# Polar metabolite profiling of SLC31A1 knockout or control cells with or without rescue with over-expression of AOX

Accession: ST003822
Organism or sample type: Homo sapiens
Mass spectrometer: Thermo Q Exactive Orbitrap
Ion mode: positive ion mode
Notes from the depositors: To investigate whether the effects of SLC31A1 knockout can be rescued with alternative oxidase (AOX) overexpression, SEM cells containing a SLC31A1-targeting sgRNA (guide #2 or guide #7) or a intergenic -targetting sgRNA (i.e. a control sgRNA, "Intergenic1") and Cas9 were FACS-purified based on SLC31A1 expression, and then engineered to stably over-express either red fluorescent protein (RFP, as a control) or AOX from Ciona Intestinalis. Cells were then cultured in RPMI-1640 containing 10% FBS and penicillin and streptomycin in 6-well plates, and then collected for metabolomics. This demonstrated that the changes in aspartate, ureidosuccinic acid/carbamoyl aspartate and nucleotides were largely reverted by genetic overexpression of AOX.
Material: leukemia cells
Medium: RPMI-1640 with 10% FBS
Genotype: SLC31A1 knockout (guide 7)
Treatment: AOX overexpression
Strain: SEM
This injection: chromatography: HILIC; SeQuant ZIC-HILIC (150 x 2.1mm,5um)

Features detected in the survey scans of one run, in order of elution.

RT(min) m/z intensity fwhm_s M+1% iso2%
2.30 802.662 7.4e4 22 - -
2.30 308.279 6.3e4 10 - -
2.32 174.149 1.5e5 35 - -
2.32 870.686 1.3e5 46 - -
2.32 367.004 1.1e5 10 - -
2.32 353.116 9.7e4 12 - -
2.32 144.138 8.3e4 87 - -
2.32 819.638 5.5e4 10 - -
2.32 361.050 5.4e4 12 - -
2.32 783.601 5.1e4 15 - -
2.32 421.016 5.0e4 38 - -
2.32 203.062 4.2e4 15 - -
2.35 195.076 3.6e5 20 - -
2.35 325.102 2.1e5 64 - -
2.35 568.990 1.1e5 29 - -
2.35 439.026 1.0e5 35 - -
2.35 133.076 9.5e4 18 - -
2.35 137.060 6.3e4 9 - -
2.37 437.046 9.2e4 15 - -
2.40 404.074 8.1e4 17 - -
2.40 152.107 6.8e4 50 - -
2.40 186.113 6.6e4 36 - -
2.40 846.659 6.5e4 20 - -
2.42 208.016 2.5e5 15 - -
2.42 177.112 1.3e5 32 - -
2.42 461.009 1.0e5 35 - -
2.42 167.074 7.3e4 38 - -
2.42 241.154 5.8e4 69 - -
2.42 162.038 5.4e4 9 - -
2.45 210.013 6.9e4 32 - -
2.45 191.101 6.2e4 36 - -
2.45 222.053 5.6e4 15 - -
2.45 355.171 5.3e4 35 - -
2.47 212.149 3.5e5 36 - -
2.47 302.243 9.2e4 15 - -
2.47 124.076 6.8e4 41 - -
2.47 373.060 6.3e4 20 - -
2.47 343.294 6.2e4 12 - -
2.50 283.030 1.6e5 35 - -
2.50 294.054 1.2e5 29 - -
